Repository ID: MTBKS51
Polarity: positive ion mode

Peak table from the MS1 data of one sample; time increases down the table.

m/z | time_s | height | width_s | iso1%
349.281 | 1001 | 4.2e1 | 13 | -
721.476 | 1001 | 3.4e1 | 3 | -
595.573 | 1002 | 1.2e2 | 8 | -
410.344 | 1002 | 1.2e2 | 3 | -
459.329 | 1002 | 9.1e1 | 4 | -
475.381 | 1002 | 8.6e1 | 3 | -
488.391 | 1002 | 8.1e1 | 18 | -
692.661 | 1002 | 7.8e1 | 4 | -
555.439 | 1002 | 7.1e1 | 4 | -
405.312 | 1002 | 5.1e1 | 15 | -
706.700 | 1002 | 4.8e1 | 7 | -
444.339 | 1002 | 4.5e1 | 4 | -
782.651 | 1002 | 3.4e1 | 4 | -
463.387 | 1002 | 1.2e2 | 19 | -
447.346 | 1002 | 1.1e2 | 4 | -
596.473 | 1002 | 6.2e1 | 4 | -
597.475 | 1002 | 6.2e1 | 4 | -
677.645 | 1002 | 6.1e1 | 6 | -
402.286 | 1002 | 5.4e1 | 25 | -
718.680 | 1002 | 5.0e1 | 6 | -
728.558 | 1002 | 4.8e1 | 4 | -
472.361 | 1002 | 4.7e1 | 16 | -
542.559 | 1002 | 4.4e1 | 5 | -
409.342 | 1002 | 3.7e1 | 7 | -
454.368 | 1003 | 1.4e2 | 4 | -
537.494 | 1003 | 1.3e2 | 9 | -
512.396 | 1003 | 1.1e2 | 4 | -
603.546 | 1003 | 8.9e1 | 3 | -
517.428 | 1003 | 8.9e1 | 9 | -
380.319 | 1003 | 8.3e1 | 6 | -
655.537 | 1003 | 8.0e1 | 3 | -
498.491 | 1003 | 7.5e1 | 4 | -
726.620 | 1003 | 7.4e1 | 5 | -
617.451 | 1003 | 6.9e1 | 4 | -
663.631 | 1003 | 6.7e1 | 5 | -
696.603 | 1003 | 6.0e1 | 5 | -
474.372 | 1003 | 5.8e1 | 7 | -
377.296 | 1003 | 5.6e1 | 4 | -
499.488 | 1003 | 3.3e1 | 3 | -
406.328 | 1003 | 3.2e1 | 4 | -
579.546 | 1003 | 1.3e2 | 5 | -
660.621 | 1003 | 1.2e2 | 3 | -
439.380 | 1003 | 8.1e1 | 20 | -
747.538 | 1003 | 5.4e1 | 3 | -
665.434 | 1003 | 3.8e1 | 2 | -
357.256 | 1004 | 1.2e2 | 17 | -
664.646 | 1004 | 1.1e2 | 12 | -
497.464 | 1004 | 8.6e1 | 8 | -
625.487 | 1004 | 6.5e1 | 6 | -
217.102 | 1004 | 6.0e1 | 9 | -
689.655 | 1004 | 5.5e1 | 4 | -
411.347 | 1004 | 5.4e1 | 3 | -
434.357 | 1004 | 5.2e1 | 7 | -
369.312 | 1004 | 5.0e1 | 4 | -
739.637 | 1004 | 3.9e1 | 4 | -
629.524 | 1004 | 1.1e2 | 5 | -
657.530 | 1004 | 1.1e2 | 5 | -
490.414 | 1004 | 1.1e2 | 4 | -
640.556 | 1004 | 1.0e2 | 6 | -
624.619 | 1004 | 1.0e2 | 9 | -
633.585 | 1004 | 9.9e1 | 15 | -
671.561 | 1004 | 9.0e1 | 8 | -
714.559 | 1004 | 6.8e1 | 4 | -
407.330 | 1004 | 5.1e1 | 9 | -
677.661 | 1004 | 4.7e1 | 6 | -
513.501 | 1004 | 4.6e1 | 4 | -
369.304 | 1004 | 4.4e1 | 6 | -
368.306 | 1004 | 4.4e1 | 12 | -
733.536 | 1004 | 4.3e1 | 3 | -
389.273 | 1004 | 4.2e1 | 4 | -
532.459 | 1005 | 1.4e2 | 6 | -
518.449 | 1005 | 1.3e2 | 25 | -
443.330 | 1005 | 8.5e1 | 3 | -
668.586 | 1005 | 7.7e1 | 5 | -
675.629 | 1005 | 6.0e1 | 9 | -
458.361 | 1005 | 3.4e1 | 3 | -
870.707 | 1005 | 3.3e1 | 6 | -
557.439 | 1005 | 1.2e2 | 10 | -
447.339 | 1005 | 1.0e2 | 7 | -
701.562 | 1005 | 9.4e1 | 5 | -
380.314 | 1005 | 9.0e1 | 9 | -
686.623 | 1005 | 7.5e1 | 5 | -
688.652 | 1005 | 6.7e1 | 3 | -
554.444 | 1005 | 6.6e1 | 4 | -
751.489 | 1005 | 6.2e1 | 3 | -
555.551 | 1005 | 5.9e1 | 6 | -
832.624 | 1005 | 5.5e1 | 4 | -
698.591 | 1006 | 1.1e2 | 4 | -
544.467 | 1006 | 1.0e2 | 6 | -
415.293 | 1006 | 8.9e1 | 5 | 41
649.617 | 1006 | 8.5e1 | 4 | -
623.602 | 1006 | 8.4e1 | 10 | -
659.603 | 1006 | 6.8e1 | 7 | -
399.299 | 1006 | 6.3e1 | 7 | -
420.348 | 1006 | 4.4e1 | 6 | -
639.647 | 1006 | 4.3e1 | 8 | -
774.576 | 1006 | 3.3e1 | 4 | -
549.491 | 1006 | 1.3e2 | 6 | -
558.475 | 1006 | 1.3e2 | 20 | -
504.436 | 1006 | 1.1e2 | 12 | -
543.426 | 1006 | 9.9e1 | 5 | -
577.531 | 1007 | 1.4e2 | 7 | -
487.368 | 1007 | 1.1e2 | 43 | -
467.405 | 1007 | 1.0e2 | 4 | -
585.491 | 1007 | 1.0e2 | 4 | -
273.166 | 1007 | 8.7e1 | 4 | -
569.565 | 1007 | 8.1e1 | 12 | -
716.674 | 1007 | 6.2e1 | 6 | -
713.599 | 1007 | 5.8e1 | 5 | -
419.331 | 1007 | 5.0e1 | 4 | -
691.672 | 1007 | 4.6e1 | 4 | -
499.494 | 1007 | 3.3e1 | 4 | -
605.549 | 1007 | 1.4e2 | 6 | -
479.417 | 1007 | 1.0e2 | 2 | -
545.454 | 1007 | 9.6e1 | 9 | -
489.326 | 1007 | 7.3e1 | 3 | -
788.591 | 1007 | 7.1e1 | 12 | -
644.471 | 1007 | 7.0e1 | 5 | -
474.381 | 1007 | 6.6e1 | 3 | -
666.663 | 1007 | 6.4e1 | 3 | -
710.626 | 1007 | 5.9e1 | 6 | -
758.204 | 1007 | 5.1e1 | 3 | -
772.583 | 1007 | 4.0e1 | 6 | -
605.558 | 1008 | 1.4e2 | 12 | -
650.631 | 1008 | 1.3e2 | 31 | -
654.572 | 1008 | 1.1e2 | 6 | -
599.490 | 1008 | 1.1e2 | 4 | -
676.646 | 1008 | 1.0e2 | 9 | 60
703.532 | 1008 | 9.8e1 | 16 | -
627.518 | 1008 | 9.2e1 | 3 | -
746.549 | 1008 | 8.7e1 | 4 | -
422.356 | 1008 | 7.5e1 | 5 | -
745.547 | 1008 | 5.0e1 | 6 | -
406.322 | 1008 | 4.2e1 | 4 | -
619.563 | 1008 | 1.3e2 | 15 | -
466.418 | 1008 | 1.2e2 | 5 | -
441.357 | 1008 | 1.1e2 | 6 | -
657.545 | 1008 | 1.1e2 | 14 | -
476.398 | 1008 | 8.5e1 | 5 | -
425.363 | 1008 | 7.1e1 | 4 | -
702.663 | 1008 | 7.0e1 | 15 | -
429.309 | 1008 | 6.5e1 | 4 | -
426.391 | 1008 | 6.3e1 | 15 | -
313.232 | 1008 | 6.0e1 | 11 | -
707.471 | 1008 | 5.2e1 | 5 | -
717.532 | 1008 | 5.1e1 | 8 | -
670.565 | 1009 | 1.2e2 | 7 | -
507.442 | 1009 | 1.2e2 | 12 | -
499.385 | 1009 | 1.0e2 | 22 | -
411.353 | 1009 | 7.8e1 | 17 | -
686.529 | 1009 | 6.9e1 | 4 | -
732.708 | 1009 | 4.4e1 | 9 | -
793.550 | 1009 | 3.5e1 | 2 | -
626.546 | 1009 | 1.3e2 | 8 | -
850.223 | 1009 | 1.2e2 | 5 | -
547.470 | 1009 | 1.2e2 | 3 | -
543.433 | 1009 | 1.0e2 | 18 | -
678.654 | 1009 | 8.9e1 | 13 | -
403.292 | 1009 | 5.6e1 | 3 | -
758.582 | 1009 | 5.1e1 | 3 | -
421.346 | 1009 | 5.1e1 | 6 | -
336.285 | 1009 | 4.6e1 | 10 | -
733.521 | 1009 | 4.2e1 | 3 | -
427.379 | 1009 | 3.7e1 | 2 | -
549.498 | 1010 | 1.3e2 | 5 | -
512.401 | 1010 | 1.3e2 | 8 | -
575.504 | 1010 | 1.2e2 | 11 | -
621.591 | 1010 | 1.2e2 | 3 | -
533.466 | 1010 | 1.0e2 | 14 | -
672.606 | 1010 | 9.6e1 | 4 | -
744.560 | 1010 | 9.2e1 | 5 | 75
502.408 | 1010 | 8.7e1 | 10 | -
852.225 | 1010 | 8.1e1 | 4 | 65
394.332 | 1010 | 7.7e1 | 11 | -
705.522 | 1010 | 7.1e1 | 3 | -
661.618 | 1010 | 7.0e1 | 14 | -
382.326 | 1010 | 5.6e1 | 12 | -
832.607 | 1010 | 4.4e1 | 3 | -
456.440 | 1010 | 4.3e1 | 5 | -
535.479 | 1010 | 1.4e2 | 14 | -
640.546 | 1010 | 1.2e2 | 5 | -
479.415 | 1010 | 1.1e2 | 8 | -
654.560 | 1010 | 1.1e2 | 7 | -
746.536 | 1010 | 1.0e2 | 20 | -
651.632 | 1010 | 7.8e1 | 10 | -
381.312 | 1010 | 7.5e1 | 26 | -
704.674 | 1010 | 6.9e1 | 7 | -
716.524 | 1010 | 6.3e1 | 6 | -
665.642 | 1010 | 6.1e1 | 8 | -
457.342 | 1010 | 5.7e1 | 7 | -
412.374 | 1010 | 5.4e1 | 15 | -
539.508 | 1011 | 1.2e2 | 6 | -
598.498 | 1011 | 1.1e2 | 3 | -
569.465 | 1011 | 1.0e2 | 3 | -
498.483 | 1011 | 9.9e1 | 8 | -
514.416 | 1011 | 7.7e1 | 10 | -
623.609 | 1011 | 7.3e1 | 4 | -
704.660 | 1011 | 7.2e1 | 4 | -
740.622 | 1011 | 6.7e1 | 6 | -
354.282 | 1011 | 6.1e1 | 2 | -
352.292 | 1011 | 4.6e1 | 5 | -
398.362 | 1011 | 4.0e1 | 4 | -
571.456 | 1011 | 1.3e2 | 12 | -
674.624 | 1011 | 1.1e2 | 16 | -
702.516 | 1011 | 1.1e2 | 4 | -
519.126 | 1011 | 5.3e1 | 4 | -
680.678 | 1011 | 5.1e1 | 3 | -
700.547 | 1012 | 1.2e2 | 11 | -
393.304 | 1012 | 1.2e2 | 6 | -
504.429 | 1012 | 1.1e2 | 10 | -
449.366 | 1012 | 1.1e2 | 5 | -
530.437 | 1012 | 1.1e2 | 8 | -
511.485 | 1012 | 9.4e1 | 15 | -
525.503 | 1012 | 9.2e1 | 2 | -
439.383 | 1012 | 8.1e1 | 5 | -
470.446 | 1012 | 8.1e1 | 8 | -
597.593 | 1012 | 7.6e1 | 9 | -
484.475 | 1012 | 6.9e1 | 15 | -
403.294 | 1012 | 5.8e1 | 9 | -
556.566 | 1012 | 5.0e1 | 3 | -
500.502 | 1012 | 4.2e1 | 2 | -
599.498 | 1012 | 1.0e2 | 7 | -
451.384 | 1012 | 9.7e1 | 6 | -
545.460 | 1012 | 9.1e1 | 5 | -
415.295 | 1012 | 8.0e1 | 8 | -
666.541 | 1012 | 5.9e1 | 7 | -
531.360 | 1012 | 5.2e1 | 6 | -
585.475 | 1013 | 1.0e2 | 4 | -
498.491 | 1013 | 7.7e1 | 9 | -
462.384 | 1013 | 7.6e1 | 7 | -
550.166 | 1013 | 7.2e1 | 5 | 52
625.622 | 1013 | 5.8e1 | 4 | -
483.362 | 1013 | 5.5e1 | 5 | -
527.514 | 1013 | 5.5e1 | 5 | -
195.122 | 1013 | 3.4e1 | 13 | -
589.506 | 1013 | 1.4e2 | 7 | -
613.503 | 1013 | 1.3e2 | 12 | -
621.583 | 1013 | 1.3e2 | 6 | -
627.528 | 1013 | 8.3e1 | 5 | -
488.400 | 1013 | 8.0e1 | 8 | -
596.480 | 1013 | 7.7e1 | 14 | -
692.681 | 1013 | 7.5e1 | 7 | -
291.248 | 1013 | 4.8e1 | 9 | -
417.310 | 1013 | 4.8e1 | 7 | -
434.351 | 1013 | 4.6e1 | 6 | -
537.495 | 1014 | 1.3e2 | 10 | -
581.562 | 1014 | 1.2e2 | 7 | -
642.562 | 1014 | 1.1e2 | 5 | -
433.341 | 1014 | 5.7e1 | 17 | -
408.355 | 1014 | 5.6e1 | 5 | -
768.603 | 1014 | 4.9e1 | 5 | -
794.664 | 1014 | 4.8e1 | 5 | -
629.519 | 1014 | 1.2e2 | 4 | -
519.446 | 1014 | 1.2e2 | 18 | -
539.517 | 1014 | 1.0e2 | 9 | -
712.604 | 1014 | 9.9e1 | 3 | -
645.571 | 1014 | 8.7e1 | 7 | -
638.530 | 1014 | 8.2e1 | 8 | -
686.519 | 1014 | 5.4e1 | 5 | -
584.590 | 1014 | 4.9e1 | 4 | -
650.635 | 1015 | 1.4e2 | 9 | -
480.433 | 1015 | 1.4e2 | 5 | -
624.612 | 1015 | 1.3e2 | 3 | -
515.417 | 1015 | 8.2e1 | 6 | -
439.376 | 1015 | 7.7e1 | 3 | -
448.368 | 1015 | 7.6e1 | 15 | -
443.329 | 1015 | 7.6e1 | 6 | -
597.484 | 1015 | 7.5e1 | 7 | -
500.393 | 1015 | 7.1e1 | 6 | -
527.523 | 1015 | 6.0e1 | 6 | -
355.285 | 1015 | 4.4e1 | 4 | -
503.406 | 1015 | 1.0e2 | 7 | -
531.442 | 1015 | 9.6e1 | 4 | -
617.561 | 1015 | 9.5e1 | 7 | -
477.396 | 1015 | 9.1e1 | 7 | -
366.310 | 1015 | 8.8e1 | 5 | -
273.165 | 1015 | 8.7e1 | 8 | -
666.657 | 1015 | 8.3e1 | 7 | -
686.628 | 1015 | 8.2e1 | 5 | -
600.444 | 1015 | 8.1e1 | 3 | -
554.443 | 1015 | 6.5e1 | 7 | -
856.658 | 1015 | 3.8e1 | 3 | -
786.583 | 1015 | 3.5e1 | 4 | -
568.461 | 1016 | 1.0e2 | 9 | -
531.430 | 1016 | 1.0e2 | 7 | -
513.405 | 1016 | 9.6e1 | 4 | -
453.403 | 1016 | 7.8e1 | 10 | -
641.524 | 1016 | 7.2e1 | 5 | -
555.553 | 1016 | 5.9e1 | 7 | -
406.325 | 1016 | 4.6e1 | 4 | -
732.696 | 1016 | 4.1e1 | 4 | -
739.616 | 1016 | 4.0e1 | 8 | -
626.524 | 1016 | 1.2e2 | 4 | -
640.550 | 1016 | 1.1e2 | 2 | -
405.306 | 1016 | 7.9e1 | 13 | -
708.686 | 1016 | 6.7e1 | 4 | -
611.611 | 1016 | 6.4e1 | 5 | -
409.350 | 1016 | 4.7e1 | 5 | -
773.210 | 1016 | 4.1e1 | 5 | -
760.201 | 1017 | 1.1e2 | 8 | -
459.335 | 1017 | 1.0e2 | 7 | -
569.457 | 1017 | 9.4e1 | 4 | -
671.558 | 1017 | 9.4e1 | 4 | -
654.566 | 1017 | 9.1e1 | 6 | -
498.488 | 1017 | 9.0e1 | 4 | -
423.344 | 1017 | 8.9e1 | 16 | -
489.401 | 1017 | 8.6e1 | 6 | -
649.615 | 1017 | 8.6e1 | 5 | -
695.573 | 1017 | 6.4e1 | 4 | -
711.582 | 1017 | 5.8e1 | 7 | -
542.435 | 1017 | 1.4e2 | 5 | -
512.403 | 1017 | 1.1e2 | 4 | -
429.303 | 1017 | 7.2e1 | 5 | -
426.384 | 1017 | 6.1e1 | 5 | -
665.648 | 1017 | 6.0e1 | 5 | -
444.337 | 1017 | 4.1e1 | 6 | -
369.304 | 1017 | 3.9e1 | 4 | -
670.589 | 1018 | 1.2e2 | 4 | -
547.484 | 1018 | 1.1e2 | 2 | -
760.192 | 1018 | 1.0e2 | 11 | 60
637.626 | 1018 | 8.8e1 | 5 | -
690.660 | 1018 | 8.7e1 | 6 | -
663.626 | 1018 | 7.4e1 | 3 | -
486.380 | 1018 | 6.0e1 | 5 | -
772.215 | 1018 | 4.7e1 | 6 | -
759.199 | 1018 | 1.3e2 | 18 | -
462.386 | 1018 | 8.1e1 | 7 | -
631.481 | 1018 | 5.7e1 | 4 | -
457.334 | 1018 | 5.2e1 | 2 | -
445.308 | 1019 | 1.2e2 | 3 | -
626.545 | 1019 | 1.2e2 | 6 | -
668.585 | 1019 | 1.1e2 | 4 | -
627.515 | 1019 | 1.1e2 | 4 | -
450.386 | 1019 | 9.5e1 | 4 | -
597.592 | 1019 | 8.2e1 | 5 | -
425.365 | 1019 | 7.0e1 | 7 | -
500.401 | 1019 | 6.9e1 | 2 | -
398.352 | 1019 | 4.5e1 | 4 | -
674.632 | 1019 | 1.3e2 | 9 | -
498.391 | 1019 | 1.3e2 | 4 | -
451.381 | 1019 | 9.7e1 | 4 | -
525.501 | 1019 | 9.3e1 | 6 | -
436.370 | 1019 | 8.5e1 | 9 | -
718.685 | 1019 | 5.9e1 | 5 | -
397.329 | 1019 | 5.7e1 | 3 | -
731.546 | 1019 | 4.1e1 | 6 | -
615.504 | 1020 | 1.4e2 | 10 | -
651.530 | 1020 | 7.8e1 | 4 | -
462.394 | 1020 | 7.7e1 | 5 | -
582.459 | 1020 | 6.5e1 | 7 | -
768.635 | 1020 | 6.0e1 | 7 | -
338.863 | 1020 | 1.4e2 | 3 | -
226.178 | 1020 | 7.3e1 | 3 | -
514.405 | 1020 | 7.3e1 | 6 | -
747.546 | 1020 | 6.8e1 | 3 | -
754.640 | 1020 | 5.9e1 | 5 | -
193.159 | 1020 | 5.2e1 | 4 | -
513.509 | 1020 | 4.8e1 | 5 | -
678.666 | 1021 | 1.2e2 | 5 | -
530.438 | 1021 | 1.1e2 | 3 | -
609.496 | 1021 | 8.0e1 | 9 | -
439.380 | 1021 | 7.9e1 | 4 | -
661.495 | 1021 | 7.6e1 | 2 | -
713.588 | 1021 | 7.4e1 | 14 | -
406.320 | 1021 | 7.3e1 | 5 | -
527.514 | 1021 | 5.5e1 | 3 | -
789.590 | 1021 | 5.2e1 | 9 | -
441.353 | 1021 | 1.4e2 | 11 | -
603.516 | 1021 | 1.3e2 | 5 | -
553.521 | 1021 | 1.3e2 | 9 | -
601.491 | 1021 | 1.3e2 | 3 | -
686.523 | 1021 | 7.5e1 | 8 | -
717.547 | 1021 | 6.1e1 | 7 | -
755.619 | 1021 | 5.0e1 | 3 | -
431.315 | 1021 | 4.3e1 | 4 | -
500.499 | 1021 | 3.9e1 | 4 | -
672.610 | 1022 | 1.1e2 | 6 | -
631.574 | 1022 | 1.1e2 | 6 | -
545.458 | 1022 | 1.0e2 | 7 | -
703.530 | 1022 | 9.9e1 | 25 | -
475.378 | 1022 | 8.7e1 | 7 | -
408.348 | 1022 | 7.6e1 | 26 | -
460.369 | 1022 | 7.5e1 | 19 | -
352.302 | 1022 | 6.2e1 | 4 | -
689.495 | 1022 | 6.1e1 | 6 | -
758.566 | 1022 | 5.4e1 | 5 | -
649.614 | 1022 | 1.2e2 | 7 | -
688.638 | 1022 | 1.1e2 | 8 | -
627.505 | 1022 | 9.6e1 | 4 | -
453.402 | 1022 | 8.6e1 | 5 | -
469.358 | 1022 | 8.4e1 | 6 | -
381.318 | 1022 | 7.3e1 | 5 | -
790.571 | 1022 | 7.2e1 | 13 | -
469.429 | 1022 | 7.0e1 | 5 | -
788.593 | 1022 | 6.7e1 | 5 | -
631.469 | 1022 | 6.5e1 | 5 | -
421.344 | 1022 | 6.4e1 | 10 | -
745.564 | 1022 | 6.2e1 | 5 | -
705.673 | 1022 | 5.7e1 | 7 | -
708.627 | 1022 | 5.1e1 | 3 | -
